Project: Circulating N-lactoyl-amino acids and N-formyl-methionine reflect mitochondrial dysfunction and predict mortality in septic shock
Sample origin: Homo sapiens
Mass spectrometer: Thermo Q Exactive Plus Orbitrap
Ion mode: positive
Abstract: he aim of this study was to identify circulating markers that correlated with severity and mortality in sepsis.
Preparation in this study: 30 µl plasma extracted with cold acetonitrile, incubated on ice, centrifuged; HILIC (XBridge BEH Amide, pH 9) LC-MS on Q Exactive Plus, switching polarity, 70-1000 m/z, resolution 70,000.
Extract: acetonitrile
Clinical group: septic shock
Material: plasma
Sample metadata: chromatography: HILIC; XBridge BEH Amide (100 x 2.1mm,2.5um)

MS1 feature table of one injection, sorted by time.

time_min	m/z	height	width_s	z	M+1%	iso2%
8.21	463.161	5.0e4	14	-	-	-
8.21	375.138	4.7e4	9	-	-	-
8.21	477.150	4.3e4	11	-	-	-
8.21	399.156	4.2e4	9	-	-	-
8.21	527.131	3.9e4	14	-	-	-
8.21	527.251	3.9e4	7	-	-	-
8.21	111.092	3.6e4	51	-	-	-
8.21	144.138	3.5e4	9	-	-	-
8.23	114.091	5.3e5	157	-	-	-
8.23	134.101	5.2e5	42	-	-	-
8.23	114.066	2.2e5	8	-	-	-
8.23	161.121	1.5e5	10	-	-	-
8.23	273.080	1.3e5	19	-	-	-
8.23	171.053	1.1e5	18	-	-	-
8.23	311.035	1.1e5	14	-	-	-
8.23	175.040	9.7e4	12	-	-	-
8.23	132.077	9.2e4	16	-	-	-
8.23	297.041	6.7e4	23	-	-	-
8.23	161.138	5.7e4	10	-	-	-
8.23	558.060	5.2e4	11	-	-	-
8.23	279.203	4.4e4	11	-	-	-
8.23	239.106	4.3e4	25	-	-	-
8.23	365.188	3.8e4	10	-	-	-
8.23	507.125	3.6e4	20	-	-	-
8.23	479.123	3.3e4	7	-	-	-
8.23	71.069	3.2e4	28	-	-	-
8.25	100.112	2.4e5	93	1	10	-
8.25	260.197	1.9e5	9	1	14	-
8.25	179.128	1.2e5	11	-	-	-
8.25	357.249	7.7e4	11	-	-	-
8.25	313.015	3.7e4	21	-	-	-
8.25	199.084	3.5e4	10	-	-	-
8.27	505.149	3.3e4	15	-	-	-
8.27	138.053	3.2e4	26	-	-	-
8.29	186.124	6.9e4	11	-	-	-
8.31	144.102	2.2e5	18	-	-	-
8.31	118.075	4.2e4	37	-	-	-
8.35	133.102	5.9e4	44	-	-	-
8.37	116.090	1.2e5	41	-	-	-
8.40	144.982	2.6e5	255	-	-	-
8.40	135.101	4.7e4	44	-	-	-
8.40	185.128	3.3e4	11	-	-	-
8.42	133.092	4.9e4	31	-	-	-
8.46	163.108	4.3e4	40	-	-	-
8.46	500.081	3.4e4	53	-	-	-
8.50	128.954	1.1e6	23	-	-	-
8.52	114.066	2.2e5	112	-	-	-
8.55	309.165	4.7e4	44	-	-	-
8.55	151.626	4.0e4	15	-	-	-
8.57	176.141	9.7e4	12	-	-	-
8.57	130.123	7.8e4	13	-	-	-
8.57	197.126	6.9e4	12	-	-	-
8.57	129.139	3.6e4	12	-	-	-
8.59	158.118	3.8e4	14	-	-	-
8.67	142.061	3.7e4	461	-	-	-
8.78	132.077	6.0e4	18	-	-	-
8.78	154.061	4.4e4	8	-	-	-
8.80	298.187	1.9e5	13	1	15	-
8.97	154.061	4.1e4	14	-	-	-
8.99	128.954	7.4e5	9	-	-	-
8.99	405.947	1.5e5	64	-	-	-
8.99	302.020	1.4e5	63	1	10	-
8.99	471.976	1.0e5	71	-	-	-
8.99	734.975	8.2e4	46	1	43	-
8.99	756.957	5.2e4	51	-	-	-
8.99	198.037	4.2e4	62	-	-	-
9.01	75.055	5.4e5	232	-	-	-
9.01	712.993	1.1e5	44	-	-	-
9.01	159.149	9.5e4	28	-	-	-
9.01	363.036	8.8e4	59	-	-	-
9.01	390.976	7.0e4	62	-	-	-
9.01	708.038	6.2e4	44	1	33	-
9.01	236.096	5.4e4	58	-	-	-
9.01	87.046	4.5e4	24	-	-	-
9.01	387.978	4.0e4	65	-	-	-
9.08	315.065	5.6e4	60	-	-	-
9.12	147.113	1.1e6	18	-	-	-
9.12	367.991	1.1e6	63	1	10	-
9.12	235.093	6.4e5	60	-	-	-
9.12	389.973	5.5e5	65	-	-	-
9.12	130.050	5.0e5	91	-	-	-
9.12	104.071	4.0e5	499	-	-	-
9.12	331.054	3.0e5	50	1	12	-
9.12	344.014	2.2e5	63	-	-	-
9.12	383.965	1.5e5	63	1	17	-
9.12	89.035	1.3e5	481	-	-	-
9.12	443.986	1.1e5	66	1	13	-
9.12	324.002	9.0e4	65	-	-	-
9.12	365.996	7.3e4	62	-	-	-
9.12	445.969	6.3e4	85	-	-	-
9.12	467.951	5.3e4	89	-	-	-
9.12	132.077	5.3e4	41	-	-	-
9.12	691.011	4.6e4	44	1	36	-
9.12	393.057	3.5e4	59	-	-	-
9.16	713.997	3.8e4	44	-	-	-
9.18	487.950	1.3e5	77	-	-	-
9.18	214.032	1.2e5	96	-	-	-
9.18	315.095	5.9e4	42	-	-	-
9.18	423.986	3.7e4	60	-	-	-
9.21	128.954	7.3e5	9	-	-	-
9.21	465.968	1.5e5	76	1	13	-
9.21	315.099	7.3e4	56	-	-	-
9.21	257.074	5.5e4	135	-	-	-
9.21	509.933	4.9e4	94	-	-	-
9.23	154.061	3.9e4	14	-	-	-
9.29	99.067	7.7e4	368	-	-	-
9.31	87.046	4.4e4	21	-	-	-
9.31	290.269	3.8e4	256	-	-	-
9.33	128.954	7.3e5	6	-	-	-
9.38	154.061	3.3e4	5	-	-	-
9.44	565.927	3.4e4	81	-	-	-
9.46	154.061	4.2e4	10	-	-	-
9.51	147.113	7.5e5	14	-	-	-
9.59	103.123	3.9e4	56	-	-	-
9.64	154.061	3.7e4	9	-	-	-
9.66	128.954	8.6e5	25	-	-	-
9.66	87.046	3.9e4	16	-	-	-
9.74	175.119	1.2e6	51	-	-	-
9.74	147.113	5.9e5	72	-	-	-
10.07	142.948	5.0e5	133	-	-	-
10.07	154.061	4.1e4	69	-	-	-
10.09	87.046	3.8e4	7	-	-	-
10.20	128.954	9.4e5	143	-	-	-
10.20	156.077	6.2e5	12	-	-	-
10.53	114.066	1.8e5	54	-	-	-
10.55	87.046	3.2e4	35	-	-	-
10.88	142.948	5.1e5	26	-	-	-
10.90	242.907	7.0e4	191	-	-	-
11.10	114.066	1.7e5	9	-	-	-
11.25	142.948	5.6e5	26	-	-	-
11.27	122.081	1.0e6	41	-	-	-
11.27	114.066	1.8e5	14	-	-	-
11.27	236.899	5.2e4	159	-	-	-
11.27	87.046	3.5e4	20	-	-	-
11.30	236.998	5.7e4	216	-	-	-
11.40	156.077	4.1e5	94	-	-	-
11.40	154.061	3.9e4	199	-	-	-
11.43	122.081	1.0e6	47	-	-	-
11.43	142.948	5.6e5	30	-	-	-
11.43	220.925	2.7e5	205	-	-	-
11.43	340.884	4.2e4	171	-	-	-
11.45	158.922	6.4e4	200	-	-	-
11.45	300.892	6.3e4	143	-	-	-
11.47	262.907	7.8e4	176	-	-	-
11.78	87.046	3.2e4	14	-	-	-
11.84	119.086	1.1e5	131	-	-	-
11.95	298.903	5.2e4	243	-	-	-
12.11	87.046	3.3e4	34	-	-	-
12.22	122.081	9.1e5	32	-	-	-
12.22	142.948	4.5e5	11	-	-	-
12.22	119.118	4.2e4	57	-	-	-
12.30	114.066	1.6e5	11	1	10	-
12.30	188.176	6.6e4	57	-	-	-
12.55	114.066	1.5e5	9	-	-	-
12.70	103.123	1.0e5	56	-	-	-
12.83	72.081	9.2e4	103	-	-	-
12.85	122.081	9.0e5	17	-	-	-
12.85	88.076	4.4e5	91	-	-	-
12.85	86.096	2.8e5	83	-	-	-
12.85	276.921	4.6e4	194	-	-	-
12.85	87.046	3.6e4	38	-	-	-
12.88	89.107	5.4e4	74	-	-	-
13.14	209.073	3.7e4	94	-	-	-
13.16	203.053	9.0e4	110	-	-	-
13.25	368.999	9.3e4	124	1	12	-
13.25	288.196	5.3e4	115	-	-	-
13.38	347.017	2.3e5	104	1	12	-
13.38	119.086	1.9e5	149	-	-	-
13.38	198.944	1.6e5	124	-	-	-
13.38	137.133	4.1e4	92	-	-	-
13.38	210.061	3.9e4	79	-	-	-
13.41	132.075	5.6e4	149	-	-	-
13.43	85.028	4.2e4	103	-	-	-
13.43	186.107	4.2e4	115	-	-	-
13.45	122.081	1.0e6	42	-	-	-
13.45	214.090	2.8e5	108	1	12	-
13.45	176.962	1.5e5	125	-	-	-
13.45	100.039	7.7e4	209	-	-	-
13.47	135.081	2.0e5	150	-	-	-
13.47	215.016	1.7e5	166	-	-	-
13.47	180.087	1.1e5	121	-	-	-
13.47	290.906	7.9e4	75	-	-	-
13.47	108.044	5.7e4	181	-	-	-
13.49	224.965	1.1e5	69	-	-	-
13.49	124.039	7.3e4	222	-	-	-
13.49	122.060	4.3e4	114	-	-	-
13.54	76.039	3.3e4	143	-	-	-
13.56	126.055	1.3e5	161	-	-	-
13.60	262.077	3.8e4	78	-	-	-
13.63	106.068	7.1e4	177	-	-	-
13.63	368.002	4.6e4	182	-	-	-
13.69	88.058	9.4e4	117	-	-	-
13.82	274.932	1.2e5	70	-	-	-
13.82	168.998	9.2e4	62	-	-	-
13.82	144.066	8.1e4	360	-	-	-
13.85	118.050	5.0e4	123	-	-	-
13.85	175.001	4.5e4	74	-	-	-
13.85	88.039	4.4e4	111	-	-	-
13.85	145.050	3.9e4	103	-	-	-
13.91	286.968	4.3e4	91	-	-	-
13.91	81.070	3.8e4	131	-	-	-
13.93	161.024	3.8e5	65	-	-	-
13.93	113.060	4.2e4	82	-	-	-
14.00	279.030	3.4e4	99	-	-	-
14.02	208.991	1.0e6	73	1	2	7
14.02	256.973	4.3e4	67	-	-	-
14.04	254.975	3.0e5	75	-	-	-
14.04	263.056	1.5e5	127	-	-	-
14.04	209.990	1.0e5	71	-	-	-
14.04	87.046	3.1e4	24	-	-	-
14.07	239.001	1.2e6	78	-	-	-
14.07	174.973	8.2e4	66	-	-	-
14.07	96.995	5.6e4	67	-	-	-
14.07	136.076	5.2e4	212	-	-	-
14.07	501.199	5.2e4	116	-	-	-
14.07	316.979	4.9e4	74	-	-	-
14.07	220.991	3.9e4	57	-	-	-
14.07	317.942	3.9e4	58	-	-	-
14.07	99.044	3.7e4	121	-	-	-
14.07	165.055	3.6e4	11	-	-	-
14.07	528.199	3.4e4	76	-	-	-
14.07	121.072	3.2e4	104	-	-	-
14.09	240.998	8.0e4	74	-	-	-
14.13	295.190	1.5e5	5	-	-	-
14.13	199.009	1.1e5	71	-	-	-
14.13	240.000	9.9e4	77	1	18	-
14.13	317.172	6.4e4	12	-	-	-
14.13	250.988	6.0e4	18	-	-	-
14.13	340.248	5.7e4	8	-	-	-
14.13	333.146	4.9e4	8	-	-	-
14.13	100.051	4.3e4	171	-	-	-
14.15	231.066	3.5e5	32	1	5	-
14.15	191.074	2.5e5	30	1	8	-
14.15	318.939	1.7e5	59	1	19	11
14.15	313.983	1.4e5	32	1	18	-
14.15	382.200	1.1e5	61	1	16	-
14.15	167.037	8.1e4	16	-	-	-
14.15	247.040	5.8e4	66	-	-	-
14.15	457.161	4.9e4	78	-	-	-
14.15	312.987	4.0e4	32	-	-	-
14.15	101.060	4.0e4	126	-	-	-
14.15	143.070	3.7e4	82	-	-	-
14.18	229.050	4.3e5	18	1	7	-
14.18	194.118	4.1e5	12	1	11	-
14.18	189.058	2.7e5	21	1	8	-
14.18	165.022	1.2e5	24	-	-	-
14.18	259.061	8.3e4	80	-	-	-
14.18	409.200	7.2e4	52	1	24	-
14.18	245.024	6.1e4	32	-	-	-
14.18	311.163	4.2e4	65	-	-	-
14.18	219.069	3.4e4	22	-	-	-
14.18	222.113	3.3e4	24	-	-	-
14.20	157.975	1.9e5	73	-	-	-
14.20	175.985	1.5e5	77	-	-	-
14.20	173.985	1.2e5	8	-	-	-
14.20	134.118	9.9e4	31	-	-	-
14.20	338.163	7.0e4	56	-	-	-
14.20	177.981	6.4e4	71	-	-	-
14.20	271.227	4.7e4	5	-	-	-
14.20	154.061	3.7e4	53	-	-	-
14.20	124.051	3.1e4	61	-	-	-
14.22	155.974	3.4e5	8	-	-	-
14.22	199.001	3.4e5	33	1	6	42
14.22	197.001	2.2e5	9	-	-	-
14.22	299.258	7.7e4	5	-	-	-
14.22	185.081	7.3e4	14	-	-	-
14.22	159.970	6.7e4	71	-	-	-
14.22	344.316	4.7e4	4	-	-	-
14.22	154.977	4.7e4	9	-	-	-
14.22	140.002	4.4e4	9	-	-	-
14.22	155.107	4.1e4	14	-	-	-
14.22	196.004	3.7e4	8	-	-	-
14.22	316.285	3.5e4	14	-	-	-
14.22	196.951	3.4e4	8	-	-	-
14.22	98.975	3.4e4	59	-	-	-
14.24	172.133	1.4e5	8	-	-	-
14.24	217.107	9.9e4	10	-	-	-
14.24	192.088	4.4e4	21	-	-	-
14.24	197.989	4.3e4	51	-	-	-
14.24	241.070	4.1e4	9	-	-	-
14.26	339.264	3.1e5	7	1	20	-
14.26	122.071	2.2e5	12	-	-	-
14.26	316.188	1.3e5	7	-	-	-
14.26	126.066	9.0e4	26	-	-	-
14.26	108.056	7.9e4	18	-	-	-
14.26	186.149	7.8e4	7	-	-	-
14.26	223.064	7.3e4	9	-	-	-
14.26	220.133	6.9e4	5	-	-	-
14.26	109.101	6.6e4	13	-	-	-
14.26	149.082	6.5e4	20	-	-	-
14.26	95.086	5.0e4	61	-	-	-
14.26	135.067	4.8e4	18	-	-	-
14.26	159.067	4.6e4	8	-	-	-
14.26	297.083	3.9e4	8	-	-	-
14.26	161.081	3.8e4	76	-	-	-
14.26	312.147	3.5e4	114	-	-	-
14.28	120.056	2.2e5	17	1	9	-
14.28	327.008	1.3e5	8	-	-	-
14.28	329.005	1.2e5	7	-	-	-
14.28	214.180	1.1e5	7	-	-	-
14.28	200.165	9.1e4	8	-	-	-
14.28	173.082	6.4e4	13	-	-	-
14.28	143.118	6.3e4	13	-	-	-
14.28	331.002	4.7e4	7	-	-	-
14.28	239.128	4.3e4	5	-	-	-
14.28	136.087	4.2e4	17	-	-	-
14.28	98.984	4.1e4	10	-	-	-
14.28	332.162	4.1e4	7	-	-	-
14.28	161.096	3.6e4	5	-	-	-
14.28	354.285	3.5e4	5	-	-	-
14.31	228.196	2.6e5	7	1	14	-
14.31	399.251	6.2e4	7	-	-	-
14.31	199.169	4.8e4	9	-	-	-
14.31	163.075	4.6e4	8	-	-	-
14.31	163.098	3.9e4	16	-	-	-
14.33	174.078	8.1e4	14	-	-	-
14.33	432.238	7.5e4	9	-	-	-
14.33	158.154	6.0e4	8	-	-	-
14.33	473.265	4.9e4	8	-	-	-
14.35	149.023	4.4e5	12	1	9	-
14.35	279.159	2.1e5	9	1	17	-
14.35	91.054	2.1e5	14	-	-	-
14.35	205.086	1.3e5	10	-	-	-
14.35	262.238	1.3e5	8	-	-	-
14.35	134.071	1.2e5	17	-	-	-
14.35	415.212	1.2e5	8	-	-	-
14.35	288.253	9.5e4	10	-	-	-
14.35	358.201	7.5e4	8	-	-	-
14.35	258.243	6.2e4	8	-	-	-
14.35	460.269	5.2e4	9	-	-	-
14.35	179.118	4.3e4	9	-	-	-
14.35	148.087	4.0e4	19	-	-	-
14.35	107.070	3.3e4	10	-	-	-
14.35	146.071	3.2e4	14	-	-	-
14.37	290.269	8.4e5	8	1	15	-
14.37	256.264	1.2e5	9	-	-	-
14.37	282.279	9.6e4	8	1	24	-
14.37	318.300	6.9e4	8	-	-	-
14.37	353.266	4.5e4	8	-	-	-
14.37	352.321	3.3e4	5	-	-	-
14.41	217.083	3.8e4	16	-	-	-
14.41	381.297	3.6e4	8	-	-	-
14.44	125.107	1.8e5	8	-	-	-
14.44	288.004	6.4e4	51	-	-	-
14.44	198.185	4.2e4	12	-	-	-
14.46	281.048	2.3e5	71	-	-	-
14.46	142.123	1.2e5	18	-	-	-
14.46	258.279	1.1e5	8	1	17	-
14.46	144.928	1.0e5	27	-	-	-
14.46	331.045	9.6e4	38	-	-	-
14.46	128.107	9.2e4	60	-	-	-
14.46	230.248	6.4e4	8	-	-	-
14.46	218.937	3.9e4	313	-	-	-
14.48	188.176	2.3e5	43	1	10	-
14.48	297.022	6.2e4	67	-	-	-
14.48	172.170	6.1e4	6	-	-	-
14.48	278.903	5.8e4	135	-	-	-
14.50	122.096	6.7e5	6	1	10	-
14.50	430.162	1.2e5	122	-	-	-
14.50	263.038	9.0e4	69	-	-	-
14.50	156.138	4.8e4	18	-	-	-
14.50	353.027	3.7e4	32	-	-	-
14.50	338.342	3.2e4	8	-	-	-
14.52	274.274	1.4e5	7	1	15	-
14.57	246.243	2.8e5	5	1	11	-
14.61	339.038	1.2e5	42	-	-	-
14.61	261.077	8.2e4	80	-	-	-
14.61	330.098	7.9e4	55	-	-	-
14.61	218.212	6.7e4	7	-	-	-
14.61	361.020	4.6e4	39	-	-	-
14.61	302.940	4.5e4	36	-	-	-
14.61	241.070	4.2e4	7	-	-	-
14.61	242.973	3.9e4	52	-	-	-
14.63	139.123	1.2e5	8	-	-	-
14.63	337.049	5.2e4	34	-	-	-
14.63	216.099	4.2e4	10	-	-	-
14.63	303.087	3.4e4	68	-	-	-
14.67	346.310	1.2e5	6	1	22	-
14.67	315.067	1.2e5	35	-	-	-
14.70	359.124	2.6e5	76	-	-	-
14.70	304.300	2.1e5	9	1	22	-
14.70	224.095	1.2e5	51	-	-	-
14.70	289.071	1.2e5	74	-	-	-
14.70	396.916	1.0e5	42	1	25	-
14.70	223.045	6.6e4	60	-	-	-
14.70	219.175	5.3e4	6	-	-	-
14.70	332.331	4.5e4	13	-	-	-
14.70	214.032	4.0e4	32	-	-	-
14.70	318.060	3.7e4	43	-	-	-
14.70	277.072	3.5e4	66	-	-	-
14.72	348.326	1.4e5	8	-	-	-
14.74	230.248	3.9e5	6	1	15	-
14.74	315.080	1.9e5	30	-	-	-
14.74	235.093	6.5e4	29	-	-	-
14.74	293.098	5.5e4	32	-	-	-
14.74	242.284	4.6e4	5	-	-	-
14.74	282.206	3.3e4	5	-	-	-
14.76	391.961	1.0e5	43	1	22	13
14.76	270.279	5.7e4	8	-	-	-
14.76	329.030	3.7e4	44	-	-	-
